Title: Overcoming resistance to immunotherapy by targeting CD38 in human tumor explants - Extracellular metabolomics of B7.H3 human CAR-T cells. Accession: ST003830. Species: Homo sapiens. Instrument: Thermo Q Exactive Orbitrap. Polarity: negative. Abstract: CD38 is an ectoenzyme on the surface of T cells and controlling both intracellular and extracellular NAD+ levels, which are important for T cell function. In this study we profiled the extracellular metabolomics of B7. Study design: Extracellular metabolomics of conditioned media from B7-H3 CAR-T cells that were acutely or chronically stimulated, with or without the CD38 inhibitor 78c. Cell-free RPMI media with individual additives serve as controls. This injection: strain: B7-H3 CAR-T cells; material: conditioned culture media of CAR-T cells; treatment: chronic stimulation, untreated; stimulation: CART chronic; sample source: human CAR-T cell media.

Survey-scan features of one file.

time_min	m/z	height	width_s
8.09	277.085	6.2e5	9
8.09	365.072	4.4e5	22
8.09	349.093	4.3e5	21
8.09	305.000	3.6e5	32
8.09	284.031	3.2e5	10
8.09	102.027	3.0e5	25
8.09	392.101	2.6e5	13
8.11	125.024	1.6e6	24
8.11	295.079	3.8e5	10
8.11	204.056	3.2e5	20
8.11	99.045	2.8e5	30
8.11	167.970	2.6e5	36
8.13	102.056	1.6e6	16
8.13	123.056	1.3e6	10
8.13	164.056	4.9e5	12
8.13	273.024	2.8e5	24
8.13	127.010	2.7e5	9
8.15	361.007	2.6e6	28
8.15	361.058	2.6e6	14
8.15	255.062	1.1e6	10
8.15	360.062	6.1e5	10
8.15	395.063	4.1e5	21
8.15	383.113	4.1e5	9
8.15	171.001	3.8e5	6
8.15	146.082	3.1e5	20
8.15	214.055	2.6e5	22
8.17	304.042	1.1e6	10
8.17	319.067	4.2e5	24
8.17	321.063	2.8e5	24
8.19	204.014	3.6e5	16
8.21	172.001	8.7e5	17
8.21	478.136	7.8e5	10
8.21	189.004	6.2e5	28
8.21	539.121	5.9e5	12
8.21	343.088	4.6e5	12
8.21	447.061	3.9e5	8
8.21	399.088	3.6e5	22
8.21	380.046	2.7e5	7
8.23	247.093	1.0e6	9
8.23	190.072	8.3e5	10
8.23	290.033	7.6e5	15
8.23	326.090	5.2e5	8
8.23	417.010	4.9e5	10
8.23	313.020	4.6e5	16
8.23	390.048	4.5e5	9
8.23	336.074	4.0e5	8
8.23	408.028	3.9e5	13
8.23	455.047	3.8e5	7
8.23	375.056	2.9e5	31
8.23	504.079	2.8e5	13
8.23	533.024	2.8e5	7
8.25	331.047	2.8e6	21
8.25	409.024	1.8e6	14
8.25	243.050	1.3e6	28
8.25	116.983	7.0e5	26
8.25	330.051	5.6e5	20
8.25	291.065	4.6e5	10
8.25	204.998	4.3e5	18
8.25	198.954	3.9e5	16
8.25	487.001	3.7e5	10
8.25	145.062	3.6e5	13
8.25	371.986	3.5e5	10
8.25	132.030	3.3e5	25
8.25	151.984	3.3e5	12
8.25	458.040	3.0e5	8
8.25	333.062	2.8e5	20
8.25	243.061	2.7e5	21
8.25	416.014	2.7e5	10
8.26	369.120	2.8e6	9
8.26	88.004	7.0e5	28
8.26	462.105	6.9e5	9
8.26	200.067	6.8e5	10
8.26	344.976	6.8e5	9
8.26	362.986	6.5e5	10
8.26	320.062	4.8e5	16
8.26	477.068	3.9e5	20
8.26	372.970	3.7e5	9
8.26	380.063	3.3e5	7
8.26	482.115	3.1e5	8
8.28	334.058	1.0e6	15
8.28	368.124	6.6e5	10
8.28	165.019	4.1e5	53
8.28	230.066	3.7e5	16
8.28	353.036	3.2e5	16
8.28	433.079	3.1e5	17
8.28	377.063	2.9e5	9
8.28	386.034	2.8e5	13
8.30	200.056	2.6e6	12
8.30	345.027	1.1e6	16
8.30	348.080	7.8e5	9
8.30	117.036	6.7e5	18
8.30	272.077	4.4e5	9
8.30	503.112	4.1e5	8
8.30	179.018	3.6e5	12
8.30	166.034	3.2e5	12
8.30	344.030	3.0e5	8
8.30	351.037	2.7e5	17
8.30	457.062	2.6e5	14
8.32	245.114	1.4e6	10
8.32	380.100	1.2e6	9
8.32	363.022	8.4e5	14
8.32	370.061	7.7e5	12
8.32	480.153	7.4e5	7
8.32	363.073	7.0e5	9
8.32	454.120	6.1e5	9
8.32	389.072	4.4e5	30
8.32	346.117	3.7e5	8
8.32	379.104	3.6e5	7
8.32	369.084	2.7e5	13
8.32	167.082	2.7e5	14
8.32	407.082	2.6e5	35
8.34	495.115	1.2e6	10
8.34	381.084	1.2e6	10
8.34	260.979	8.3e5	12
8.34	271.959	8.2e5	12
8.34	372.114	7.9e5	10
8.34	494.119	3.4e5	10
8.34	376.049	3.2e5	16
8.34	334.074	3.0e5	9
8.34	309.099	3.0e5	12
8.34	137.072	2.6e5	13
8.36	370.140	1.6e6	9
8.36	269.961	9.5e5	12
8.36	258.982	8.5e5	13
8.36	114.031	6.9e5	16
8.36	181.063	4.5e5	8
8.36	181.079	4.2e5	8
8.36	451.126	3.6e5	10
8.36	180.842	3.1e5	9
8.36	97.004	2.7e5	10
8.36	275.088	2.5e5	17
8.38	370.014	4.2e5	9
8.40	227.114	2.6e6	13
8.40	391.116	5.0e5	7
8.40	258.945	4.7e5	10
8.40	364.971	4.2e5	6
8.40	373.069	3.7e5	7
8.40	252.883	3.4e5	8
8.40	178.844	2.9e5	9
8.42	272.943	2.5e6	8
8.42	270.945	2.5e6	10
8.42	201.040	1.7e6	25
8.42	284.048	1.2e6	13
8.42	294.082	9.7e5	9
8.42	207.068	9.7e5	14
8.42	140.919	7.4e5	10
8.42	280.977	7.1e5	7
8.42	163.061	6.6e5	12
8.42	282.975	6.0e5	7
8.42	222.764	4.9e5	12
8.42	247.994	4.8e5	7
8.42	239.030	4.6e5	7
8.42	288.992	4.1e5	6
8.42	372.012	4.1e5	8
8.42	224.940	3.7e5	7
8.42	268.929	3.6e5	9
8.42	219.175	3.3e5	76
8.42	475.110	3.1e5	10
8.44	212.056	2.3e6	9
8.44	133.014	2.0e6	30
8.44	142.917	8.0e5	9
8.44	128.983	5.4e5	24
8.44	144.030	4.9e5	43
8.44	226.938	3.9e5	9
8.44	290.990	3.8e5	7
8.44	270.928	3.8e5	12
8.44	366.969	3.7e5	7
8.44	365.083	3.6e5	9
8.44	254.881	3.1e5	8
8.44	159.029	2.6e5	25
8.44	248.944	2.6e5	6
8.46	354.108	2.4e6	7
8.46	172.072	6.4e5	16
8.46	185.056	5.2e5	7
8.46	317.108	4.3e5	12
8.46	176.817	3.4e5	6
8.46	246.946	2.8e5	5
8.48	309.051	1.6e6	8
8.48	245.043	1.4e6	11
8.48	117.019	8.2e5	14
8.48	331.053	7.8e5	7
8.48	178.815	5.8e5	10
8.48	319.078	4.5e5	35
8.48	331.078	3.1e5	8
8.48	122.072	2.6e5	7
8.49	269.013	2.0e6	13
8.49	199.804	1.6e6	10
8.49	136.891	9.6e5	15
8.49	244.948	6.5e5	11
8.49	242.950	5.3e5	8
8.49	244.966	5.3e5	7
8.49	268.017	4.7e5	13
8.49	429.068	4.0e5	13
8.49	208.934	3.7e5	7
8.49	224.762	3.3e5	9
8.51	195.810	2.4e6	9
8.51	216.953	1.5e6	8
8.51	351.054	1.1e6	8
8.51	238.006	1.0e6	10
8.51	245.125	9.4e5	8
8.51	218.051	7.3e5	17
8.51	334.991	7.0e5	9
8.51	164.836	6.5e5	10
8.51	246.964	4.8e5	6
8.51	266.001	4.2e5	13
8.51	175.013	2.6e5	28
8.53	214.955	1.7e6	7
8.53	266.998	1.4e6	17
8.53	162.839	1.4e6	14
8.53	192.988	1.2e6	9
8.53	277.037	8.5e5	15
8.53	343.033	6.2e5	8
8.53	222.999	5.4e5	7
8.53	371.028	4.8e5	7
8.55	271.066	2.6e6	7
8.55	349.038	1.4e6	9
8.55	313.022	1.3e6	9
8.55	321.043	1.0e6	8
8.55	266.930	5.0e5	8
8.55	194.985	4.6e5	7
8.55	194.996	4.6e5	8
8.55	331.087	4.5e5	8
8.55	264.932	3.9e5	9
8.55	489.551	2.9e5	13
8.57	160.842	1.7e6	13
8.57	341.018	1.7e6	9
8.57	233.047	1.6e6	8
8.57	220.983	1.4e6	9
8.57	203.036	1.0e6	7
8.57	369.013	8.1e5	10
8.57	317.031	6.7e5	22
8.57	199.024	4.9e5	16
8.57	76.763	4.8e5	6
8.57	222.980	4.4e5	8
8.57	101.004	4.0e5	6
8.57	80.965	3.4e5	13
8.57	145.030	3.3e5	17
8.57	352.057	3.1e5	10
8.59	75.008	2.8e6	14
8.59	262.061	2.1e6	7
8.59	293.068	1.9e6	9
8.59	386.089	1.1e6	7
8.59	449.074	1.0e6	7
8.59	247.026	9.5e5	7
8.59	161.026	9.2e5	10
8.59	233.077	8.7e5	15
8.59	414.084	8.4e5	6
8.59	419.066	8.4e5	5
8.59	290.056	7.1e5	7
8.59	292.072	5.8e5	7
8.61	315.092	2.1e6	6
8.61	363.037	2.1e6	5
8.61	447.061	1.1e6	6
8.61	467.101	1.0e6	5
8.61	531.136	7.8e5	5
8.61	345.104	7.2e5	7
8.61	189.021	6.6e5	9
8.61	325.058	6.1e5	5
8.61	331.067	5.8e5	8
8.61	305.032	5.0e5	15
8.61	247.063	3.8e5	11
8.61	206.030	3.0e5	7
8.63	189.040	2.0e6	9
8.63	369.120	1.8e6	6
8.63	171.029	1.4e6	24
8.63	495.096	1.4e6	5
8.63	185.009	1.2e6	10
8.63	493.100	1.1e6	7
8.63	511.127	9.8e5	5
8.63	188.056	9.8e5	6
8.63	291.065	9.5e5	7
8.63	447.030	7.8e5	6
8.63	243.050	6.7e5	10
8.63	202.035	5.8e5	39
8.63	273.072	5.5e5	21
8.63	361.057	5.2e5	6
8.63	136.877	4.4e5	7
8.63	198.040	3.6e5	15
8.65	262.056	2.3e6	8
8.65	213.051	8.8e5	6
8.65	449.028	6.9e5	6
8.65	230.066	5.0e5	8
8.65	244.045	4.2e5	15
8.65	463.091	3.3e5	7
8.67	318.010	1.9e6	11
8.67	275.053	1.3e6	20
8.67	216.050	8.2e5	10
8.67	507.054	7.5e5	7
8.67	156.030	7.1e5	19
8.67	317.062	6.1e5	9
8.67	277.050	3.6e5	5
8.69	245.077	2.4e6	8
8.69	320.062	1.2e6	16
8.69	279.072	1.1e6	16
8.69	282.033	1.0e6	9
8.69	228.064	9.5e5	22
8.69	217.082	9.5e5	7
8.69	361.006	8.4e5	16
8.69	200.019	8.4e5	7
8.69	95.014	6.8e5	8
8.69	128.892	6.7e5	16
8.69	130.889	6.2e5	11
8.69	402.085	4.4e5	13
8.69	97.973	3.6e5	11
8.69	295.007	3.3e5	9
8.69	284.124	3.2e5	7
8.71	309.046	8.8e5	10
8.71	203.103	5.3e5	8
8.72	261.072	1.9e6	11
8.72	145.061	8.2e5	10
8.72	292.103	5.7e5	8
8.72	405.078	5.0e5	10
8.72	226.012	3.2e5	11
8.74	128.029	1.1e6	22
8.74	144.066	5.0e5	32
8.74	220.053	4.9e5	15
8.74	230.061	3.9e5	6
8.74	215.060	3.1e5	8
8.76	326.064	1.9e6	11
8.76	332.067	1.1e6	9
8.76	291.035	1.1e6	8
8.76	234.061	8.0e5	24
8.76	286.911	6.0e5	9
8.76	130.957	4.8e5	25
8.76	199.048	4.4e5	9
8.76	395.096	4.3e5	11
8.76	217.118	3.8e5	6
8.78	112.999	1.7e6	13
8.78	222.991	1.4e6	8
8.78	160.025	9.6e5	16
8.78	144.968	8.8e5	11
8.78	534.217	6.4e5	8
8.78	91.028	5.0e5	22
8.78	112.988	4.3e5	10
8.78	296.077	3.3e5	8
8.80	182.987	2.5e6	10
8.80	208.934	1.5e6	16
8.80	285.025	1.3e6	16
8.80	116.035	1.3e6	19
8.80	198.982	1.1e6	9
8.80	210.931	8.1e5	5
8.80	152.035	3.7e5	10
8.82	196.985	2.6e6	9
8.82	192.066	2.1e6	16
8.82	215.118	1.7e6	15
8.82	280.049	1.1e6	14
8.82	233.043	9.9e5	14
8.82	138.019	9.4e5	11
8.82	178.975	7.8e5	3
8.82	170.045	6.1e5	24
8.82	214.012	5.4e5	13
8.84	215.015	2.2e6	11
8.84	128.030	1.9e6	13
8.84	178.051	1.8e6	13
8.84	187.024	1.5e6	10
8.84	291.071	1.4e6	9
8.84	176.042	1.4e6	10
8.84	108.902	8.4e5	16
8.84	110.899	5.1e5	10
8.84	124.040	4.5e5	10
8.86	217.040	2.3e6	9
8.86	158.082	2.0e6	19
8.86	214.949	1.8e6	15
8.86	174.045	1.7e6	13
8.86	275.040	1.6e6	15
8.86	391.032	1.4e6	8
8.86	334.125	1.0e6	11
8.86	246.056	7.6e5	34
8.86	114.019	6.8e5	22
8.86	132.867	6.4e5	7
8.86	145.050	6.3e5	14
8.86	103.999	6.2e5	6
8.86	330.051	5.5e5	13
8.86	163.021	4.0e5	6
8.88	88.004	2.8e6	22
8.88	215.050	1.7e6	14
8.88	166.009	1.7e6	14
8.88	212.020	1.6e6	11
8.88	214.049	1.5e6	22
8.88	215.012	1.5e6	10
8.88	363.037	1.3e6	9
8.88	154.998	9.9e5	24
8.88	112.015	9.4e5	16
8.88	166.038	8.3e5	9
8.88	96.922	6.2e5	29
8.88	144.030	5.8e5	28
8.88	220.037	4.9e5	16
8.90	242.051	2.1e6	10
8.90	70.946	1.4e6	9
8.90	155.059	1.4e6	10
8.90	74.025	1.2e6	8
8.90	190.039	9.1e5	7
8.90	218.103	7.5e5	14
8.90	173.045	7.3e5	16
8.90	153.030	7.0e5	15
8.90	110.072	6.3e5	10
8.90	175.044	6.1e5	10
8.90	74.940	4.4e5	13
8.90	157.014	4.3e5	11
8.92	228.993	2.4e6	11
